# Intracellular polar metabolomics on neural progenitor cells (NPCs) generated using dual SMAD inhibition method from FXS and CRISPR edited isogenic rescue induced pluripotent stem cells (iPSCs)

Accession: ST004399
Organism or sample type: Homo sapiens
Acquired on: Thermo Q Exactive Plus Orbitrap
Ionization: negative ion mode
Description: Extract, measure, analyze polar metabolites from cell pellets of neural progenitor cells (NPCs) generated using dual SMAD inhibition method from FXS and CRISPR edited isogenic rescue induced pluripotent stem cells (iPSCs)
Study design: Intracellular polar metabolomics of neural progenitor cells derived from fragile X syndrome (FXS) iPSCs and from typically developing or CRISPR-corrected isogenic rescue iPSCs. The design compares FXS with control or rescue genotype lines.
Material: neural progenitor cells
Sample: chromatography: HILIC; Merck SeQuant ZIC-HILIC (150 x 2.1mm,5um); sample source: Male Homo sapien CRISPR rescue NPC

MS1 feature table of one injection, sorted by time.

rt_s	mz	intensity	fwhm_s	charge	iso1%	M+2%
269	218.117	1.6e5	24	-	-	-
269	208.976	1.5e5	11	-	-	-
269	172.070	1.4e5	44	-	-	-
269	254.080	1.1e5	14	-	-	-
269	136.014	1.1e5	44	-	-	-
269	93.044	1.0e5	6	-	-	-
269	189.041	1.0e5	10	-	-	-
269	220.084	9.8e4	11	-	-	-
269	400.055	1.5e5	21	-	-	-
270	318.029	1.9e5	23	-	-	-
270	82.945	1.1e5	40	-	-	-
270	115.014	9.5e4	7	-	-	-
272	322.077	3.2e5	21	-	-	-
272	103.998	1.0e5	7	-	-	-
272	394.065	9.4e4	30	-	-	-
273	134.041	2.6e5	13	-	-	-
273	170.081	1.1e5	46	-	-	-
273	118.021	9.2e4	10	-	-	-
273	136.990	8.5e4	7	-	-	-
275	120.065	5.5e5	13	-	-	-
275	84.950	3.6e5	11	-	-	-
275	207.077	1.1e5	9	-	-	-
275	204.066	1.0e5	6	-	-	-
275	137.060	9.0e4	7	-	-	-
276	243.081	2.0e5	20	-	-	-
276	148.006	1.4e5	10	-	-	-
276	207.066	1.1e5	14	-	-	-
277	470.046	4.3e5	33	1	22	-
277	452.036	1.1e5	34	-	-	-
277	218.082	1.0e5	7	-	-	-
277	185.111	8.9e4	14	-	-	-
279	135.019	1.6e5	19	-	-	-
279	100.003	1.5e5	9	-	-	-
279	218.068	1.4e5	9	-	-	-
279	84.019	1.4e5	7	-	-	-
279	181.061	1.1e5	30	-	-	-
279	180.041	1.0e5	9	-	-	-
279	178.072	1.0e5	16	-	-	-
279	100.984	9.6e4	10	-	-	-
279	165.041	9.5e4	6	-	-	-
280	108.019	7.0e5	9	-	-	-
280	148.014	2.0e5	180	-	-	-
280	104.024	1.5e5	9	-	-	-
280	151.061	1.4e5	10	-	-	-
280	157.013	1.0e5	6	-	-	-
280	133.996	1.0e5	68	-	-	-
282	129.031	7.9e5	11	-	-	-
282	134.052	2.5e5	11	-	-	-
282	155.045	1.4e5	11	-	-	-
282	171.077	1.4e5	26	-	-	-
282	188.093	1.3e5	13	-	-	-
282	201.089	1.3e5	9	-	-	-
282	136.998	1.2e5	30	-	-	-
282	180.077	1.1e5	7	-	-	-
282	134.039	1.0e5	11	-	-	-
282	127.002	9.6e4	13	-	-	-
282	254.104	9.5e4	43	-	-	-
282	111.044	9.5e4	21	-	-	-
282	93.044	9.1e4	7	-	-	-
282	268.095	8.5e4	13	-	-	-
283	181.050	8.3e5	19	-	-	-
284	134.041	2.8e5	7	-	-	-
284	205.072	1.4e5	11	-	-	-
284	212.057	1.3e5	6	-	-	-
284	158.054	1.1e5	11	-	-	-
284	163.039	9.5e4	10	-	-	-
284	185.092	9.2e4	6	-	-	-
284	208.061	9.0e4	9	-	-	-
284	220.083	8.7e4	11	-	-	-
286	217.091	1.2e5	23	-	-	-
287	166.017	2.5e5	41	-	-	-
287	272.883	1.2e5	34	-	-	-
287	123.901	1.2e5	27	-	-	-
287	185.111	1.1e5	19	-	-	-
287	116.070	9.6e4	10	-	-	-
287	100.984	9.3e4	9	-	-	-
289	133.051	8.8e5	6	-	-	-
289	120.065	5.5e5	6	-	-	-
289	132.041	1.3e5	10	-	-	-
289	133.991	1.0e5	24	-	-	-
289	114.027	9.6e4	14	-	-	-
289	165.055	8.7e4	9	-	-	-
290	192.087	8.1e5	34	-	-	-
290	338.037	8.0e5	11	-	-	-
290	147.044	3.1e5	13	-	-	-
290	144.029	3.0e5	23	-	-	-
290	207.066	1.3e5	53	-	-	-
290	178.017	1.2e5	13	-	-	-
290	199.108	1.2e5	7	-	-	-
290	192.066	1.2e5	23	-	-	-
290	156.066	9.4e4	17	-	-	-
290	134.096	9.1e4	19	-	-	-
292	94.982	1.1e5	6	-	-	-
292	118.021	8.4e4	9	-	-	-
292	351.133	2.0e5	11	1	21	-
293	120.065	6.1e5	17	-	-	-
293	134.051	2.8e5	17	-	-	-
293	189.041	1.3e5	19	-	-	-
294	170.081	1.2e5	37	-	-	-
294	143.070	1.2e5	20	-	-	-
294	103.998	1.1e5	30	-	-	-
294	157.086	8.5e4	31	-	-	-
296	149.046	5.4e5	20	-	-	-
296	135.055	3.6e5	17	-	-	-
296	164.046	3.4e5	19	-	-	-
296	134.071	3.2e5	23	-	-	-
296	89.013	2.8e5	17	-	-	-
296	156.056	2.8e5	19	-	-	-
296	142.040	2.3e5	13	-	-	-
296	177.041	2.3e5	17	-	-	-
296	158.035	2.1e5	13	-	-	-
296	135.019	1.9e5	19	-	-	-
296	118.003	1.9e5	19	-	-	-
296	188.093	1.9e5	20	-	-	-
296	218.068	1.9e5	19	-	-	-
296	176.082	1.8e5	17	-	-	-
296	115.050	1.6e5	16	-	-	-
296	170.046	1.6e5	19	-	-	-
296	151.061	1.6e5	16	-	-	-
296	100.003	1.5e5	7	-	-	-
296	212.057	1.5e5	17	-	-	-
296	178.050	1.5e5	94	-	-	-
296	180.077	1.5e5	11	-	-	-
296	187.073	1.5e5	11	-	-	-
296	182.046	1.5e5	43	-	-	-
296	117.045	1.4e5	17	-	-	-
296	153.055	1.4e5	147	-	-	-
296	217.072	1.3e5	17	-	-	-
296	215.093	1.3e5	16	-	-	-
296	172.070	1.3e5	16	-	-	-
296	158.054	1.3e5	16	-	-	-
296	115.029	1.2e5	7	-	-	-
296	162.055	1.2e5	11	-	-	-
296	152.071	1.2e5	36	-	-	-
296	195.066	1.2e5	14	-	-	-
296	165.041	1.1e5	6	-	-	-
296	155.045	1.1e5	14	-	-	-
296	217.084	1.0e5	6	-	-	-
296	188.082	1.0e5	9	-	-	-
296	93.044	1.0e5	9	-	-	-
296	220.083	9.3e4	3	-	-	-
296	154.086	8.9e4	9	-	-	-
296	216.052	8.8e4	10	-	-	-
297	170.996	5.8e5	161	-	-	-
297	137.939	1.8e5	173	-	-	-
297	210.931	1.5e5	29	-	-	-
297	215.068	9.3e4	7	-	-	-
297	211.061	9.1e4	6	-	-	-
297	411.090	9.0e4	30	-	-	-
299	115.002	8.0e5	137	-	-	-
299	286.912	1.7e5	27	-	-	-
299	111.044	9.3e4	10	-	-	-
299	187.098	9.3e4	10	-	-	-
299	336.899	8.6e4	44	1	19	-
300	94.003	5.8e5	16	-	-	-
300	158.046	3.9e5	21	-	-	-
300	96.055	3.5e5	23	-	-	-
300	161.082	3.5e5	19	-	-	-
300	132.019	3.1e5	16	-	-	-
300	146.054	3.0e5	19	-	-	-
300	152.045	3.0e5	20	-	-	-
300	211.073	2.7e5	19	-	-	-
300	134.041	2.5e5	9	-	-	-
300	147.030	2.3e5	19	-	-	-
300	155.035	2.2e5	14	-	-	-
300	140.045	2.0e5	13	-	-	-
300	134.040	2.0e5	9	-	-	-
300	203.057	1.9e5	24	-	-	-
300	199.073	1.9e5	21	-	-	-
300	162.030	1.8e5	19	-	-	-
300	244.084	1.8e5	10	-	-	-
300	97.003	1.7e5	16	-	-	-
300	205.072	1.6e5	20	-	-	-
300	213.077	1.4e5	29	-	-	-
300	406.903	1.3e5	49	-	-	-
300	201.089	1.3e5	10	-	-	-
300	153.066	1.3e5	34	-	-	-
300	204.052	1.2e5	9	-	-	-
300	172.051	1.2e5	14	-	-	-
300	116.070	1.1e5	33	-	-	-
300	231.100	9.5e4	10	-	-	-
300	238.073	8.9e4	14	-	-	-
300	232.028	8.3e4	17	-	-	-
302	370.869	1.6e5	26	-	-	-
302	177.066	1.1e5	17	-	-	-
303	116.034	6.8e5	21	-	-	-
303	134.051	2.6e5	21	-	-	-
303	174.961	1.3e5	30	-	-	-
303	133.991	1.0e5	10	-	-	-
303	334.027	9.6e4	13	-	-	-
304	174.954	6.4e5	30	-	-	-
304	155.946	3.8e5	34	-	-	-
304	156.943	2.7e5	27	-	-	-
304	139.006	2.1e5	34	-	-	-
304	195.905	1.2e5	30	-	-	-
304	100.984	1.2e5	33	-	-	-
304	149.054	1.0e5	7	-	-	-
304	312.899	9.6e4	24	-	-	-
304	96.968	9.4e4	24	-	-	-
304	288.909	8.9e4	23	-	-	-
306	292.892	8.5e5	27	-	-	-
306	129.031	8.4e5	31	-	-	-
306	310.902	5.4e5	27	-	-	-
306	199.037	5.3e5	17	-	-	-
306	152.001	5.2e5	36	-	-	-
306	233.924	3.0e5	28	-	-	-
306	234.921	1.9e5	26	-	-	-
306	293.891	1.6e5	25	1	8	9
306	251.071	1.6e5	11	-	-	-
306	72.992	1.6e5	54	-	-	-
306	74.992	1.5e5	58	-	-	-
306	103.002	1.4e5	11	-	-	-
306	412.004	1.2e5	13	-	-	-
306	123.901	1.2e5	31	-	-	-
306	311.902	1.1e5	26	-	-	-
306	294.888	1.1e5	28	-	-	-
307	208.934	3.9e5	27	-	-	-
307	288.986	1.8e5	9	-	-	-
307	162.022	1.4e5	11	-	-	-
307	121.003	1.3e5	20	-	-	-
307	140.967	1.1e5	6	-	-	-
307	108.032	9.8e4	7	-	-	-
307	269.979	9.7e4	9	-	-	-
307	178.072	9.6e4	6	-	-	-
307	134.031	9.0e4	7	-	-	-
308	270.976	2.7e5	9	-	-	-
309	96.976	6.6e5	53	-	-	-
309	71.012	5.9e5	54	-	-	-
309	187.041	3.2e5	11	-	-	-
309	194.939	2.3e5	43	-	-	-
309	132.041	1.4e5	34	-	-	-
309	144.037	1.1e5	10	-	-	-
309	193.050	1.0e5	9	-	-	-
309	197.045	8.4e4	13	-	-	-
309	207.077	8.3e4	7	-	-	-
310	146.045	4.9e5	13	-	-	-
310	186.045	8.4e4	6	-	-	-
312	91.027	2.6e5	17	-	-	-
312	95.012	1.9e5	254	-	-	-
312	221.012	1.2e5	7	-	-	-
312	134.096	9.8e4	6	-	-	-
312	226.084	8.7e4	19	-	-	-
313	87.007	9.0e5	38	-	-	-
313	177.066	1.1e5	16	-	-	-
313	304.053	8.3e4	10	-	-	-
316	133.051	8.3e5	7	-	-	-
316	76.003	2.4e5	7	-	-	-
316	118.003	1.3e5	6	-	-	-
317	116.024	2.0e5	17	-	-	-
317	391.909	1.8e5	11	1	24	-
317	315.928	9.9e4	10	-	-	-
317	82.945	9.4e4	21	-	-	-
317	124.016	9.4e4	13	-	-	-
317	121.003	9.3e4	13	-	-	-
317	93.044	8.3e4	16	-	-	-
319	313.931	8.4e5	11	-	-	-
319	314.931	1.3e5	11	1	9	-
320	235.953	7.5e5	13	-	-	-
320	143.070	8.6e4	13	-	-	-
320	329.085	1.0e5	9	-	-	-
322	322.069	3.8e5	10	1	11	4
322	567.011	1.2e5	6	-	-	-
323	133.051	8.8e5	7	-	-	-
323	134.035	7.7e5	11	-	-	-
323	489.034	5.8e5	6	1	24	17
323	209.948	3.7e5	9	-	-	-
323	134.041	2.5e5	16	-	-	-
323	152.071	1.3e5	68	-	-	-
323	147.030	1.1e5	16	-	-	-
323	176.046	1.0e5	17	-	-	-
323	182.046	9.7e4	11	-	-	-
323	140.045	9.0e4	9	-	-	-
323	195.077	9.0e4	11	-	-	-
323	179.082	8.5e4	28	-	-	-
324	160.051	3.0e5	10	-	-	-
324	156.056	1.2e5	10	-	-	-
324	142.040	1.0e5	11	-	-	-
324	114.935	9.7e4	10	-	-	-
324	221.067	9.6e4	7	-	-	-
324	338.043	9.1e4	9	-	-	-
324	185.111	9.0e4	24	-	-	-
326	248.973	8.3e5	308	-	-	-
326	80.964	7.5e5	6	-	-	-
326	94.003	3.1e5	6	-	-	-
326	158.046	2.4e5	11	-	-	-
326	119.024	2.2e5	10	-	-	-
326	166.061	1.3e5	9	-	-	-
326	115.014	1.3e5	6	-	-	-
326	135.066	1.2e5	17	-	-	-
326	162.030	1.1e5	9	-	-	-
326	155.035	1.1e5	6	-	-	-
326	136.998	9.8e4	23	-	-	-
326	203.056	9.8e4	11	-	-	-
326	153.066	9.0e4	8	-	-	-
326	213.077	8.8e4	14	-	-	-
327	217.083	8.5e5	13	-	-	-
327	146.054	1.8e5	7	-	-	-
327	196.072	1.7e5	10	-	-	-
327	164.082	1.6e5	9	-	-	-
327	205.159	1.6e5	121	-	-	-
327	176.082	1.4e5	9	-	-	-
327	89.013	1.4e5	11	-	-	-
327	135.019	1.3e5	11	-	-	-
327	158.035	1.2e5	9	-	-	-
327	191.093	1.1e5	9	-	-	-
327	177.055	9.4e4	7	-	-	-
327	177.041	9.1e4	9	-	-	-
329	110.974	9.1e4	10	-	-	-
329	513.146	3.0e5	25	1	21	17
330	134.041	2.7e5	13	-	-	-
330	79.953	2.3e5	10	-	-	-
330	277.071	2.0e5	21	-	-	-
330	154.086	1.0e5	24	-	-	-
332	237.115	3.9e5	13	-	-	-
333	237.072	3.8e5	16	-	-	-
333	237.132	3.4e5	3	-	-	-
333	89.036	2.5e5	138	-	-	-
333	163.049	1.3e5	16	-	-	-
333	241.091	1.3e5	16	-	-	-
333	293.049	1.3e5	17	-	-	-
333	97.180	1.1e5	7	-	-	-
333	93.970	1.1e5	6	-	-	-
333	337.017	9.1e4	21	-	-	-
333	139.003	8.3e4	7	-	-	-
334	383.113	1.6e5	7	-	-	-
334	171.102	1.3e5	8	-	-	-
334	177.066	1.2e5	13	-	-	-
335	456.185	2.7e5	15	-	-	-
335	240.084	1.1e5	14	-	-	-
335	434.171	1.1e5	14	-	-	-
336	154.050	2.0e5	140	-	-	-
336	94.003	1.9e5	6	-	-	-
336	132.037	1.8e5	11	-	-	-
336	199.061	8.4e4	6	-	-	-
336	235.076	4.8e5	13	-	-	-
336	251.071	1.3e5	3	-	-	-
337	85.028	8.3e5	71	-	-	-
337	237.065	3.1e5	4	-	-	-
337	237.061	3.1e5	7	-	-	-
337	79.956	2.8e5	17	-	-	-
337	134.052	2.0e5	7	-	-	-
337	275.047	1.9e5	16	-	-	-
337	185.111	1.1e5	11	-	-	-
337	82.945	9.7e4	6	-	-	-
337	134.096	9.5e4	37	-	-	-
337	236.972	3.0e5	14	-	-	-
339	129.031	8.4e5	21	-	-	-
339	120.065	5.7e5	41	-	-	-
339	111.044	1.2e5	8	-	-	-
339	118.021	1.1e5	8	-	-	-
339	155.009	1.0e5	10	-	-	-
339	146.024	8.5e4	6	-	-	-
339	448.179	3.3e5	22	1	19	-
339	499.168	1.5e5	17	-	-	-
339	446.127	1.3e5	10	-	-	-
339	427.103	1.2e5	20	-	-	-
340	96.976	8.1e5	23	-	-	-
340	237.210	3.8e5	8	-	-	-
340	125.043	1.9e5	23	-	-	-
340	128.029	1.4e5	6	-	-	-
340	150.041	1.3e5	10	-	-	-
340	267.093	1.1e5	18	-	-	-
340	171.077	1.0e5	14	-	-	-
340	208.028	1.0e5	16	-	-	-
340	222.077	1.0e5	13	-	-	-
340	102.026	9.6e4	7	-	-	-
340	157.086	8.6e4	8	-	-	-
340	81.033	8.4e4	11	-	-	-
341	236.977	3.7e5	18	-	-	-
341	115.014	1.9e5	6	-	-	-
341	126.904	1.7e5	13	-	-	-
341	191.093	1.1e5	6	-	-	-
341	124.970	1.1e5	33	-	-	-
341	174.066	9.0e4	6	-	-	-
341	243.044	8.9e4	4	-	-	-
342	237.049	1.1e5	9	-	-	-
342	514.285	8.7e4	51	-	-	-
343	135.055	3.3e5	13	-	-	-
343	76.003	3.2e5	4	-	-	-
343	96.055	2.7e5	28	-	-	-
343	201.078	2.1e5	7	-	-	-
343	119.060	1.8e5	13	-	-	-
343	140.985	1.7e5	23	-	-	-
343	146.054	1.6e5	6	-	-	-
343	200.093	1.5e5	8	-	-	-
343	135.066	1.4e5	10	-	-	-
343	142.040	1.3e5	8	-	-	-
343	95.060	1.3e5	33	-	-	-
343	137.939	1.2e5	8	-	-	-
343	481.161	1.0e5	17	-	-	-
343	207.077	9.5e4	6	-	-	-
343	203.057	8.7e4	6	-	-	-
343	308.100	8.6e4	6	-	-	-
343	183.076	8.5e4	6	-	-	-
343	140.045	8.5e4	6	-	-	-
344	134.052	2.3e5	6	-	-	-
344	128.040	1.3e5	6	-	-	-
344	177.066	9.5e4	8	-	-	-
346	148.043	8.0e5	8	-	-	-
346	237.058	1.5e5	10	-	-	-
